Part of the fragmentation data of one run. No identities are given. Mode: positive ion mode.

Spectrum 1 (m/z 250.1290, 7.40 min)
(121.1111 | 4)
(220.1160 | 11)
(221.1197 | 15)
(222.1297 | 24)
(223.1255 | 3)
(234.1308 | 10)
(235.1359 | 100)
(236.1386 | 9)

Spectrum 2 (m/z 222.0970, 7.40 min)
(165.0782 | 3)
(166.0784 | 5)
(191.0747 | 5)
(206.0965 | 15)
(207.1052 | 100)
(208.1101 | 14)

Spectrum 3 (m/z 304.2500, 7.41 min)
(69.0743 | 4)
(88.0753 | 4)
(109.1050 | 4)
(113.0393 | 4)
(117.0714 | 4)
(118.0894 | 7)
(118.0951 | 9)
(119.0900 | 3)
(122.0739 | 4)
(128.8824 | 7)
(136.9408 | 4)
(145.0984 | 5)
(157.1060 | 6)
(158.1057 | 6)
(161.1445 | 5)
(171.1164 | 6)
(177.0698 | 3)
(181.1078 | 4)
(185.0975 | 6)
(189.1403 | 3)
(204.9837 | 3)
(207.1130 | 4)
(229.0558 | 4)
(230.1580 | 3)
(244.2214 | 3)
(256.2645 | 100)
(257.2646 | 7)
(257.2776 | 11)
(259.1294 | 3)
(263.1490 | 4)
(264.1538 | 3)
(286.1839 | 4)
(287.1644 | 4)

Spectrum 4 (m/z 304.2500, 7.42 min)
(74.0628 | 5)
(88.0749 | 14)
(103.0609 | 4)
(105.0316 | 9)
(107.0533 | 6)
(117.0685 | 5)
(118.0859 | 4)
(119.0872 | 4)
(122.0828 | 7)
(132.9942 | 4)
(149.0234 | 7)
(150.1056 | 4)
(157.1051 | 6)
(160.1093 | 5)
(160.9987 | 6)
(161.0969 | 5)
(168.0545 | 6)
(169.0176 | 5)
(171.1233 | 6)
(185.0985 | 4)
(186.1422 | 4)
(200.1563 | 4)
(204.9814 | 10)
(207.0788 | 7)
(213.1226 | 5)
(217.1107 | 4)
(230.1503 | 8)
(234.1390 | 5)
(234.1779 | 10)
(236.1134 | 4)
(245.1051 | 5)
(256.2630 | 100)
(257.2646 | 4)
(258.1509 | 5)
(263.1556 | 11)
(275.1688 | 8)

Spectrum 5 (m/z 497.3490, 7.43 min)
(210.1864 | 77)
(211.1888 | 6)
(227.2124 | 100)
(228.2168 | 11)
(299.2040 | 9)
(333.2542 | 93)
(334.2560 | 15)
(334.2758 | 4)
(391.3352 | 5)

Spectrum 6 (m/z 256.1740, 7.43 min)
(95.0882 | 9)
(155.0829 | 4)
(156.0778 | 5)
(157.1053 | 5)
(158.0744 | 7)
(158.1162 | 4)
(170.0989 | 4)
(171.1050 | 7)
(173.0998 | 6)
(184.1091 | 21)
(185.1205 | 72)
(186.1263 | 7)
(186.1362 | 8)
(198.1299 | 23)
(199.1354 | 100)
(200.1283 | 5)
(200.1428 | 32)
(212.1422 | 14)
(213.1514 | 68)
(213.1629 | 14)
(214.1544 | 7)
(214.1680 | 8)
(226.1595 | 7)
(227.1689 | 37)
(228.1664 | 8)
(228.1751 | 15)
(241.1746 | 4)
(241.1863 | 14)

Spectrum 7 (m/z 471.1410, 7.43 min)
(133.0700 | 5)
(143.0501 | 4)
(145.0993 | 4)
(149.0183 | 23)
(149.0255 | 62)
(150.0250 | 4)
(153.0565 | 5)
(161.0632 | 4)
(164.0726 | 4)
(168.1141 | 4)
(184.1439 | 5)
(189.0547 | 100)
(189.0644 | 38)
(189.1362 | 7)
(190.0603 | 10)
(207.0636 | 57)
(207.0747 | 26)
(208.0727 | 5)
(215.1443 | 4)
(236.1451 | 4)
(237.9507 | 6)
(247.1035 | 15)
(247.1422 | 7)
(263.1198 | 6)
(265.1094 | 14)
(279.1286 | 4)
(290.2119 | 7)
(297.0411 | 80)
(298.0458 | 11)
(308.2227 | 32)
(339.0821 | 7)
(355.0829 | 97)
(356.0805 | 4)
(413.1260 | 6)
(448.7612 | 4)
(453.2159 | 4)

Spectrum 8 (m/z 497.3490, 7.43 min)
(210.1852 | 67)
(211.1921 | 5)
(227.2119 | 100)
(228.2170 | 11)
(299.2037 | 5)
(333.2536 | 89)
(334.2560 | 16)
(391.3326 | 4)

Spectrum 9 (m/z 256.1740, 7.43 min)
(157.0898 | 7)
(158.1034 | 6)
(159.0878 | 4)
(168.0726 | 4)
(171.1025 | 6)
(182.1104 | 5)
(184.1134 | 38)
(185.1209 | 100)
(186.1192 | 12)
(186.1267 | 7)
(198.1275 | 16)
(199.1362 | 80)
(200.1408 | 16)
(212.1498 | 8)
(213.1509 | 75)
(213.1669 | 19)
(214.1495 | 8)
(214.1603 | 13)
(226.1622 | 5)
(227.1607 | 9)
(227.1759 | 21)
(228.1724 | 9)
(241.1890 | 11)

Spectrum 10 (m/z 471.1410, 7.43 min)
(121.0653 | 7)
(121.1061 | 8)
(125.1139 | 9)
(149.0242 | 78)
(149.0341 | 15)
(149.0948 | 13)
(189.0485 | 25)
(189.0567 | 75)
(190.0583 | 5)
(194.0883 | 8)
(196.1319 | 7)
(207.0647 | 100)
(219.1751 | 6)
(225.0571 | 10)
(235.1462 | 6)
(235.1636 | 11)
(247.0996 | 16)
(265.1120 | 6)
(267.1071 | 5)
(290.2260 | 6)
(291.1900 | 10)
(293.0967 | 7)
(297.0387 | 83)
(303.2083 | 9)
(306.2509 | 7)
(307.2517 | 10)
(308.1856 | 6)
(308.2234 | 88)
(327.1317 | 6)
(339.0896 | 10)
(355.0804 | 97)
(357.1887 | 6)
(413.1181 | 7)
(413.1314 | 25)
(427.1769 | 6)
(430.2231 | 6)

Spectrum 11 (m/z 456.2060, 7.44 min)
(100.1208 | 23)
(114.0900 | 14)
(121.1040 | 26)
(125.0977 | 14)
(142.0455 | 71)
(142.0545 | 71)
(144.1104 | 17)
(149.0956 | 14)
(151.0794 | 18)
(157.1035 | 13)
(161.1321 | 52)
(168.0406 | 14)
(173.1031 | 19)
(173.1306 | 34)
(175.1661 | 15)
(217.0724 | 19)
(231.0962 | 19)
(275.1703 | 15)
(292.2230 | 55)
(292.2343 | 100)
(293.2222 | 16)
(293.2334 | 15)
(293.2603 | 22)
(311.2036 | 85)
(337.1792 | 31)
(355.1895 | 20)
(377.2363 | 16)
(395.2289 | 16)
(412.2021 | 21)
(412.2227 | 24)
(414.0546 | 15)
(415.2142 | 22)
(425.1617 | 35)
(438.2109 | 23)
(438.2340 | 72)
(439.2316 | 35)

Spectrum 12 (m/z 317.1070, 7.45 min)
(72.0497 | 8)
(107.0828 | 9)
(125.0328 | 12)
(131.0840 | 8)
(135.0833 | 12)
(154.0849 | 8)
(157.1043 | 6)
(173.1373 | 8)
(174.1275 | 6)
(178.0960 | 11)
(180.0786 | 17)
(189.0101 | 6)
(190.1636 | 6)
(196.0180 | 13)
(200.0724 | 6)
(201.1312 | 12)
(201.1370 | 6)
(214.8335 | 7)
(218.1147 | 6)
(235.1320 | 6)
(236.1385 | 13)
(243.1810 | 9)
(248.1661 | 7)
(258.0439 | 8)
(259.1300 | 13)
(260.1699 | 7)
(261.1488 | 7)
(271.1116 | 6)
(272.0963 | 8)
(276.1537 | 8)
(276.1647 | 6)
(276.1774 | 8)
(277.1764 | 100)
(285.1269 | 9)
(299.1158 | 8)
(299.2229 | 9)

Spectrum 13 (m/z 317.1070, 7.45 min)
(93.0719 | 20)
(105.0664 | 7)
(109.0637 | 7)
(121.0668 | 5)
(124.0839 | 7)
(133.1027 | 20)
(135.0785 | 12)
(136.1234 | 5)
(141.0784 | 7)
(143.0852 | 7)
(147.1194 | 7)
(148.9486 | 5)
(151.0841 | 5)
(162.0522 | 8)
(162.1392 | 7)
(173.1340 | 14)
(176.0496 | 5)
(184.0845 | 8)
(186.1378 | 15)
(192.1397 | 9)
(202.1357 | 7)
(206.1571 | 5)
(211.1184 | 7)
(222.1396 | 9)
(230.1908 | 5)
(232.0918 | 5)
(237.1047 | 5)
(254.1077 | 5)
(257.1235 | 6)
(258.1256 | 6)
(258.1543 | 7)
(260.0999 | 6)
(261.1425 | 8)
(271.1471 | 5)
(277.0928 | 6)
(277.1780 | 100)

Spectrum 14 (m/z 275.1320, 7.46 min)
(121.0531 | 80)
(122.0194 | 49)
(123.0917 | 46)
(131.0875 | 65)
(137.1310 | 48)
(138.9892 | 36)
(139.0753 | 40)
(142.0735 | 48)
(143.0888 | 100)
(145.0981 | 39)
(147.1129 | 46)
(149.0215 | 46)
(155.0883 | 35)
(159.0869 | 42)
(161.0946 | 34)
(164.1063 | 49)
(170.0773 | 41)
(173.1307 | 40)
(174.1332 | 49)
(178.0844 | 33)
(190.1582 | 37)
(193.1057 | 46)
(201.1541 | 52)
(205.0920 | 36)
(217.1211 | 58)
(218.1958 | 56)
(219.1074 | 41)
(220.1908 | 69)
(232.0253 | 37)
(232.2202 | 47)
(233.0889 | 57)
(234.1874 | 39)
(246.1336 | 49)
(259.1455 | 34)
(261.1444 | 42)
(261.1541 | 40)

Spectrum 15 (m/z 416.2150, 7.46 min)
(99.0465 | 21)
(102.0562 | 34)
(119.0925 | 35)
(120.0657 | 62)
(121.1012 | 22)
(127.0788 | 17)
(135.0436 | 41)
(135.0521 | 34)
(143.0882 | 21)
(144.0988 | 21)
(145.1055 | 17)
(157.1066 | 27)
(159.0840 | 21)
(159.1151 | 17)
(173.1322 | 17)
(185.1412 | 20)
(189.1324 | 28)
(191.1066 | 18)
(195.1174 | 27)
(195.1255 | 28)
(197.1331 | 25)
(197.1413 | 46)
(199.1483 | 26)
(211.1461 | 21)
(213.1665 | 74)
(224.1248 | 17)
(251.1814 | 60)
(252.1918 | 47)
(252.2233 | 29)
(253.2049 | 25)
(269.1868 | 30)
(271.2083 | 100)
(280.1905 | 19)
(297.1929 | 22)
(315.0848 | 22)
(375.1899 | 23)

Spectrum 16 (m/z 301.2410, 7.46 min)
(81.0699 | 74)
(91.0578 | 72)
(98.0644 | 36)
(99.0070 | 42)
(107.0727 | 33)
(109.0696 | 56)
(120.0669 | 32)
(145.1110 | 100)
(160.1049 | 29)
(163.1108 | 61)
(172.1217 | 35)
(175.1377 | 42)
(184.1152 | 34)
(185.1042 | 31)
(185.1388 | 36)
(188.1078 | 36)
(191.8179 | 29)
(205.1322 | 41)
(214.1636 | 53)
(219.1758 | 31)
(220.1112 | 55)
(225.1300 | 45)
(229.0053 | 34)
(229.0666 | 41)
(243.1898 | 36)
(243.1975 | 54)
(244.0252 | 31)
(245.2096 | 42)
(256.1163 | 45)
(257.2066 | 47)
(261.1975 | 53)
(261.2086 | 47)
(267.2060 | 32)
(285.1892 | 32)
(285.2525 | 33)
(286.1650 | 32)

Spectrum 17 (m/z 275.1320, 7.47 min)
(80.0523 | 29)
(84.0456 | 24)
(93.0665 | 30)
(93.0772 | 32)
(119.0888 | 31)
(121.0615 | 35)
(121.0838 | 20)
(129.0755 | 26)
(131.0904 | 22)
(134.1111 | 26)
(143.0896 | 35)
(145.0636 | 28)
(149.0323 | 26)
(153.0315 | 21)
(156.0894 | 37)
(157.0623 | 25)
(169.0838 | 22)
(177.1046 | 24)
(177.1542 | 22)
(185.9286 | 24)
(187.1109 | 30)
(192.1067 | 24)
(201.1283 | 43)
(203.0876 | 22)
(204.1648 | 31)
(205.1254 | 32)
(215.1382 | 20)
(217.1523 | 29)
(218.0940 | 28)
(219.1068 | 44)
(232.1168 | 42)
(233.1182 | 58)
(234.1806 | 61)
(246.1270 | 100)
(261.1499 | 32)
(265.1541 | 32)

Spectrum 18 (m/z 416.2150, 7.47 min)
(102.0597 | 8)
(107.0867 | 9)
(120.0636 | 18)
(135.0467 | 21)
(137.0996 | 8)
(145.1005 | 9)
(147.1079 | 11)
(155.0944 | 9)
(161.1380 | 9)
(167.0780 | 9)
(189.1688 | 9)
(195.1133 | 12)
(195.1221 | 17)
(209.1341 | 8)
(213.1622 | 16)
(213.1723 | 25)
(214.1678 | 11)
(215.1387 | 9)
(224.1178 | 10)
(251.1870 | 15)
(252.1396 | 9)
(252.1840 | 15)
(252.1993 | 30)
(259.1892 | 10)
(269.1868 | 8)
(269.1972 | 14)
(269.2073 | 8)
(271.2081 | 100)
(272.2071 | 9)
(279.1166 | 11)
(279.1765 | 17)
(329.1755 | 11)
(339.1932 | 13)
(358.2108 | 10)
(375.2196 | 9)
(386.1987 | 11)

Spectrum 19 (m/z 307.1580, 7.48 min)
(105.0074 | 31)
(105.0740 | 100)
(107.0889 | 43)
(109.0639 | 74)
(119.0805 | 54)
(121.1009 | 48)
(123.0826 | 45)
(131.0835 | 57)
(131.0897 | 59)
(135.0795 | 46)
(137.0311 | 31)
(146.1059 | 38)
(148.1133 | 44)
(153.1422 | 31)
(160.0944 | 45)
(163.1088 | 52)
(163.1196 | 88)
(171.1236 | 39)
(175.1295 | 33)
(177.1329 | 55)
(179.0892 | 33)
(187.1536 | 55)
(194.1499 | 36)
(203.1673 | 36)
(219.1485 | 52)
(220.1813 | 48)
(223.1433 | 34)
(225.0890 | 65)
(243.1243 | 50)
(247.0712 | 48)
(249.1672 | 44)
(251.1580 | 39)
(261.1009 | 74)
(262.1411 | 43)
(278.1846 | 36)
(293.2253 | 54)

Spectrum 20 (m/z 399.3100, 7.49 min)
(153.1394 | 17)
(235.2174 | 100)
(236.2206 | 12)

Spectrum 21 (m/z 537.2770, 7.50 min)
(110.0635 | 17)
(131.0884 | 11)
(146.1055 | 13)
(151.0766 | 10)
(195.1405 | 12)
(209.0785 | 10)
(229.0966 | 14)
(230.0902 | 11)
(237.0445 | 13)
(249.1157 | 10)
(249.1599 | 12)
(263.1231 | 12)
(265.1789 | 11)
(323.1666 | 18)
(337.2277 | 20)
(373.2139 | 11)
(373.2385 | 12)
(374.1739 | 10)
(374.2631 | 17)
(374.2822 | 12)
(407.7046 | 11)
(414.1852 | 12)
(415.1703 | 10)
(421.2064 | 11)
(428.2215 | 10)
(477.2562 | 11)
(493.3256 | 17)
(496.2274 | 10)
(497.1638 | 11)
(509.2640 | 17)
(509.7677 | 20)
(519.2568 | 16)
(519.3249 | 13)
(520.3062 | 9)
(529.2810 | 26)
(537.2703 | 100)

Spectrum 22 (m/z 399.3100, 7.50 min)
(153.1387 | 17)
(235.2171 | 100)
(236.2209 | 13)

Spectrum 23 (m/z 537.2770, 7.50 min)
(113.0582 | 78)
(121.0634 | 47)
(127.0829 | 51)
(149.0939 | 47)
(189.1439 | 51)
(208.1074 | 53)
(231.0637 | 47)
(267.2086 | 53)
(291.1360 | 62)
(295.7505 | 62)
(329.1255 | 58)
(356.1659 | 74)
(372.2630 | 80)
(373.2454 | 99)
(374.2263 | 56)
(387.1751 | 64)
(391.1725 | 65)
(397.3029 | 47)
(403.2038 | 47)
(407.2198 | 76)
(408.1995 | 66)
(416.7455 | 86)
(418.2893 | 47)
(433.2185 | 45)
(456.2653 | 52)
(466.6658 | 53)
(479.2627 | 47)
(480.2367 | 45)
(491.2477 | 95)
(497.2015 | 61)
(497.2715 | 58)
(507.2649 | 51)
(509.2703 | 100)
(509.7605 | 55)
(529.2772 | 73)

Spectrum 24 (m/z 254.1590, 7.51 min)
(81.0736 | 6)
(93.0729 | 6)
(95.0838 | 8)
(134.1066 | 7)
(167.0916 | 5)
(171.1044 | 100)
(172.1092 | 20)
(182.0924 | 13)
(182.0990 | 6)
(185.1235 | 9)
(185.1326 | 7)
(196.1155 | 34)
(198.1272 | 11)
(210.0491 | 5)
(210.1285 | 38)
(211.1227 | 13)
(211.1377 | 30)
(224.1421 | 29)
(225.1557 | 47)
(226.1492 | 19)
(227.1498 | 5)
(238.1251 | 6)
(238.1600 | 9)
(239.1647 | 24)

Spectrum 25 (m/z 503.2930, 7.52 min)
(131.0851 | 49)
(138.1460 | 56)
(139.0823 | 51)
(162.9483 | 46)
(184.1706 | 58)
(227.0670 | 41)
(233.2176 | 40)
(265.1040 | 68)
(272.0960 | 41)
(279.1306 | 43)
(296.2540 | 41)
(296.7462 | 72)
(303.2512 | 40)
(321.1722 | 42)
(338.2487 | 41)
(338.2711 | 100)
(339.2322 | 60)
(339.2743 | 84)
(340.2130 | 70)
(355.1223 | 69)
(399.2705 | 42)
(405.1941 | 54)
(412.3487 | 40)
(417.1619 | 40)
(431.3633 | 51)
(433.2053 | 63)
(443.2115 | 55)
(445.2150 | 54)
(457.2452 | 46)
(458.2278 | 44)
(464.1916 | 42)
(464.2101 | 50)
(485.2118 | 75)
(485.2516 | 39)
(485.2765 | 94)
(486.1506 | 43)

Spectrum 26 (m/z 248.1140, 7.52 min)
(57.0718 | 9)
(79.0555 | 13)
(92.0970 | 7)
(119.0908 | 14)
(124.9920 | 8)
(129.0732 | 10)
(135.1033 | 10)
(145.0989 | 8)
(146.0716 | 10)
(147.0817 | 21)
(147.0945 | 9)
(161.1309 | 19)
(162.0524 | 8)
(166.0613 | 8)
(166.0916 | 14)
(166.9897 | 8)
(174.0421 | 11)
(175.0604 | 17)
(189.0735 | 10)
(189.1708 | 14)
(191.0785 | 16)
(205.0948 | 15)
(206.0955 | 11)
(207.1018 | 15)
(207.1135 | 16)
(208.1211 | 8)
(218.0997 | 25)
(219.1118 | 8)
(231.0993 | 10)
(232.1022 | 22)
(232.1143 | 100)
(232.1283 | 15)
(233.1016 | 10)
(233.1219 | 37)
(234.1176 | 8)
(246.1279 | 22)

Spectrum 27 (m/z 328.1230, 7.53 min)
(72.0806 | 31)
(96.0827 | 13)
(97.1058 | 24)
(98.9828 | 100)
(98.9886 | 55)
(106.0187 | 12)
(121.0348 | 18)
(122.1102 | 16)
(159.0807 | 35)
(160.0435 | 13)
(161.0616 | 12)
(167.1171 | 28)
(169.1133 | 29)
(172.0678 | 14)
(173.0408 | 13)
(181.1647 | 20)
(182.8679 | 13)
(185.1051 | 12)
(203.0691 | 21)
(207.1388 | 14)
(209.1013 | 13)
(219.1265 | 24)
(225.1266 | 12)
(229.1062 | 19)
(252.1008 | 12)
(264.1432 | 14)
(283.0250 | 12)
(284.1676 | 12)
(286.1353 | 20)
(287.0565 | 18)
(287.1500 | 13)
(310.2547 | 49)
(310.3550 | 19)
(311.3521 | 19)
(312.3547 | 13)
(313.1195 | 12)

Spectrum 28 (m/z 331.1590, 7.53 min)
(81.0725 | 16)
(84.9686 | 22)
(105.0703 | 33)
(106.9825 | 17)
(119.0790 | 14)
(121.0390 | 15)
(123.1044 | 20)
(124.0755 | 22)
(127.9981 | 16)
(146.1158 | 32)
(151.0171 | 15)
(159.1197 | 100)
(164.0484 | 12)
(173.1450 | 19)
(185.1387 | 14)
(190.0506 | 13)
(199.0553 | 18)
(202.8919 | 13)
(205.0810 | 18)
(207.1003 | 20)
(208.1031 | 15)
(211.1502 | 13)
(215.1856 | 19)
(217.0974 | 22)
(223.0653 | 33)
(226.1300 | 25)
(231.0730 | 15)
(235.1190 | 17)
(245.1151 | 18)
(249.0881 | 16)
(250.2180 | 18)
(291.1513 | 13)
(303.1648 | 12)
(304.2322 | 15)
(323.7463 | 14)
(331.1597 | 12)

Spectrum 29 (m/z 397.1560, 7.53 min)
(93.0764 | 4)
(107.0847 | 4)
(110.0345 | 100)
(122.0369 | 4)
(123.0430 | 50)
(161.0625 | 4)
(173.1306 | 3)
(175.1136 | 4)
(183.1325 | 7)
(191.0715 | 4)
(197.0353 | 6)
(197.1372 | 3)
(200.1002 | 3)
(209.0768 | 21)
(209.0903 | 11)
(210.0832 | 45)
(210.0910 | 16)
(210.1008 | 6)
(211.0919 | 27)
(211.1028 | 9)
(234.1336 | 22)
(234.2132 | 4)
(239.1064 | 3)
(244.1264 | 4)
(250.1749 | 4)
(256.1796 | 4)
(270.1153 | 3)
(270.1528 | 6)
(272.1642 | 4)
(297.1290 | 4)
(311.2251 | 4)
(338.3067 | 4)
(356.1747 | 10)
(357.1702 | 65)
(380.2594 | 3)
(380.2970 | 4)

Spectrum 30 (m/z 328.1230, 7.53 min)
(81.0704 | 21)
(96.0843 | 16)
(98.9830 | 100)
(98.9887 | 22)
(105.0709 | 22)
(119.0837 | 35)
(120.0655 | 19)
(123.1259 | 17)
(129.0385 | 18)
(144.0497 | 25)
(144.9990 | 27)
(150.1250 | 20)
(162.0776 | 15)
(171.1222 | 27)
(174.1001 | 17)
(175.0218 | 25)
(186.0618 | 17)
(192.1367 | 17)
(199.1073 | 17)
(202.0909 | 28)
(203.1067 | 20)
(204.9931 | 17)
(215.1493 | 22)
(226.0845 | 32)
(230.1325 | 17)
(243.1175 | 33)
(245.8669 | 20)
(252.1603 | 20)
(269.0397 | 35)
(269.1964 | 19)
(271.1405 | 24)
(287.1462 | 27)
(310.1817 | 29)
(311.1705 | 24)
(311.1935 | 16)
(311.3531 | 39)

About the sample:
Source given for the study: cover crops
Study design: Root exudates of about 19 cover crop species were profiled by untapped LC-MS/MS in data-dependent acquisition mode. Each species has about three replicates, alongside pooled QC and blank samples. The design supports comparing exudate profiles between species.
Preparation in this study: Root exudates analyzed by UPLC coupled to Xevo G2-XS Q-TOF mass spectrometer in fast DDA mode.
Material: root exudate
Study: CoverCrop RootExudates LCMS/MS DDA
